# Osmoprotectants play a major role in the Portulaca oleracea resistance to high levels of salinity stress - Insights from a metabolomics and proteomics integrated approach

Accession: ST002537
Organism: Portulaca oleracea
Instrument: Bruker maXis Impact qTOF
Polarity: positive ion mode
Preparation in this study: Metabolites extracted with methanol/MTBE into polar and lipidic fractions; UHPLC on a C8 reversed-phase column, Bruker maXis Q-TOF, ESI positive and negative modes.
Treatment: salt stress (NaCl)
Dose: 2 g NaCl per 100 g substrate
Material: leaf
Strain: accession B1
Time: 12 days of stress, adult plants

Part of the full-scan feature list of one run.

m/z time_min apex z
262.0 17.07 3.8e3 -
246.1 17.07 2.6e3 -
118.0 17.08 2.6e4 1
156.0 17.08 1.4e4 -
284.3 17.08 9.7e3 1
325.3 17.08 9.5e3 -
132.0 17.08 7.9e3 -
124.1 17.08 4.0e3 -
225.1 17.08 3.0e3 -
338.3 17.08 2.8e3 -
247.2 17.08 2.0e4 1
465.2 17.08 4.2e3 -
115.0 17.09 1.5e4 -
471.8 17.09 7.3e3 -
320.9 17.09 7.3e3 -
453.8 17.09 5.6e3 -
143.0 17.09 5.0e3 -
302.9 17.09 4.7e3 -
489.8 17.09 4.5e3 -
513.8 17.09 3.7e3 -
467.8 17.09 3.6e3 -
531.9 17.09 3.1e3 -
205.0 17.09 3.0e3 -
99.5 17.09 2.6e5 -
144.0 17.09 9.6e4 -
162.0 17.09 6.7e4 1
185.0 17.09 5.1e4 -
224.1 17.09 4.0e4 1
146.0 17.09 4.0e4 1
164.0 17.09 2.4e4 -
309.9 17.09 1.2e4 1
180.0 17.09 1.1e4 -
115.0 17.09 9.5e3 -
291.9 17.09 9.1e3 1
293.9 17.09 7.9e3 1
128.0 17.09 5.9e3 -
250.9 17.09 5.4e3 -
120.0 17.09 4.8e3 -
252.9 17.09 4.6e3 -
268.9 17.09 4.5e3 -
133.0 17.09 3.8e3 -
322.9 17.09 3.8e3 -
332.9 17.09 3.6e3 -
270.9 17.09 3.4e3 -
281.9 17.09 3.1e3 -
283.9 17.09 2.9e3 -
279.9 17.09 2.8e3 -
109.5 17.10 5.5e4 1
139.0 17.10 2.1e4 -
187.0 17.10 1.9e4 1
141.0 17.10 1.2e4 -
99.0 17.10 1.1e4 -
89.5 17.10 8.9e3 -
149.0 17.10 8.4e3 -
311.9 17.10 7.7e3 -
136.0 17.10 7.3e3 -
125.0 17.10 6.5e3 -
117.5 17.10 4.7e3 -
172.0 17.10 3.9e3 -
93.0 17.10 3.1e3 -
159.0 17.10 2.9e3 -
313.9 17.10 2.8e3 -
306.9 17.10 2.7e3 -
88.0 17.10 2.8e5 -
97.0 17.10 2.6e5 -
108.5 17.10 1.7e5 -
89.0 17.10 1.1e5 1
100.5 17.10 9.8e4 1
98.0 17.10 8.9e4 1
79.0 17.10 4.3e4 -
111.0 17.10 4.2e4 -
116.0 17.10 4.0e4 1
106.0 17.10 3.3e4 -
117.0 17.10 2.1e4 -
90.5 17.10 1.9e4 -
80.0 17.10 1.8e4 -
134.0 17.10 1.6e4 -
112.0 17.10 1.6e4 -
118.0 17.10 1.6e4 -
88.5 17.10 1.2e4 -
96.5 17.10 1.2e4 -
107.0 17.10 1.2e4 -
109.0 17.10 1.2e4 -
97.5 17.10 1.0e4 -
84.0 17.10 9.8e3 -
93.0 17.10 9.6e3 -
140.0 17.10 8.9e3 -
96.0 17.10 7.5e3 -
141.0 17.10 7.4e3 -
127.0 17.10 7.4e3 -
119.0 17.10 7.3e3 -
91.5 17.10 6.7e3 -
120.0 17.10 5.9e3 -
110.0 17.10 5.9e3 -
143.0 17.10 5.6e3 -
171.0 17.10 5.3e3 -
106.5 17.10 4.2e3 -
76.0 17.10 4.0e3 -
85.0 17.10 4.0e3 -
154.0 17.10 3.9e3 -
290.9 17.10 3.8e3 -
94.0 17.10 3.8e3 -
182.0 17.10 3.8e3 -
151.0 17.10 3.5e3 -
161.0 17.10 3.3e3 -
112.5 17.10 3.2e3 -
81.0 17.10 3.2e3 -
113.0 17.10 2.9e3 -
126.0 17.10 2.8e3 -
157.0 17.10 2.8e3 -
79.5 17.10 2.6e3 -
87.5 17.11 8.8e3 -
105.0 17.11 8.2e3 -
85.0 17.11 3.8e3 -
78.5 17.11 3.3e3 -
179.0 17.11 3.1e3 -
87.0 17.11 2.7e3 -
86.5 17.11 1.2e4 -
126.0 17.11 3.7e3 -
85.0 17.11 3.7e3 -
108.0 17.11 3.5e3 -
183.0 17.12 9.1e3 1
101.0 17.12 7.5e3 -
218.0 17.12 3.3e3 -
179.0 17.12 2.9e3 -
201.0 17.13 1.2e4 -
155.0 17.13 1.0e4 -
95.5 17.13 5.9e3 -
173.0 17.13 5.6e3 -
145.0 17.13 4.1e3 -
202.0 17.13 3.6e3 -
156.0 17.13 3.9e3 -
95.0 17.14 4.9e3 -
318.9 17.15 2.8e3 -
159.0 17.16 1.1e4 -
107.5 17.16 3.8e3 -
178.0 17.16 3.3e3 -
145.0 17.16 2.7e3 -
87.0 17.18 1.3e5 -
98.5 17.18 5.3e4 -
78.0 17.18 1.7e4 -
131.9 17.18 6.0e3 -
96.0 17.19 5.5e4 -
114.0 17.19 2.3e4 -
90.9 17.19 5.8e3 -
83.0 17.19 3.3e3 -
276.9 17.19 2.7e3 -
183.0 17.19 5.0e3 -
200.0 17.19 3.1e3 -
142.0 17.20 3.9e4 -
220.0 17.20 5.4e3 -
160.0 17.21 2.3e4 -
159.0 17.21 1.2e4 -
264.9 17.21 4.0e3 -
105.0 17.21 3.7e3 -
204.0 17.21 2.9e3 -
246.9 17.22 3.2e3 -
87.5 17.22 8.9e3 -
86.0 17.22 7.9e3 -
305.9 17.23 4.6e3 -
132.0 17.24 1.5e4 -
131.0 17.24 3.5e3 -
121.1 17.24 3.3e3 -
295.9 17.24 3.1e3 -
276.9 17.24 3.1e3 -
104.5 17.24 2.7e3 -
129.0 17.25 4.0e3 -
159.0 17.26 1.2e4 -
287.9 17.26 3.3e3 -
196.0 17.27 2.8e3 -
218.0 17.27 1.1e4 -
172.0 17.28 3.1e3 -
121.1 17.28 3.0e3 -
131.9 17.29 9.6e3 -
149.9 17.29 5.5e3 -
173.0 17.29 5.4e3 -
118.1 17.29 7.6e3 -
175.0 17.29 2.8e3 -
151.9 17.30 2.9e3 -
133.9 17.30 3.9e3 -
107.0 17.32 6.8e3 -
178.0 17.33 4.2e3 -
172.0 17.34 3.9e3 -
204.0 17.35 3.6e3 -
241.9 17.35 3.7e3 -
259.9 17.36 3.6e3 -
203.0 17.37 1.7e4 -
205.0 17.37 5.2e3 -
159.0 17.39 1.1e4 -
219.0 17.39 5.1e3 -
160.0 17.40 1.8e4 1
218.0 17.40 1.3e4 -
238.0 17.40 5.4e3 -
172.0 17.40 3.8e3 -
98.0 17.40 3.6e3 -
201.0 17.40 9.7e3 1
204.0 17.40 3.0e3 -
186.0 17.41 1.7e4 -
135.9 17.41 4.1e3 -
177.0 17.41 8.9e3 -
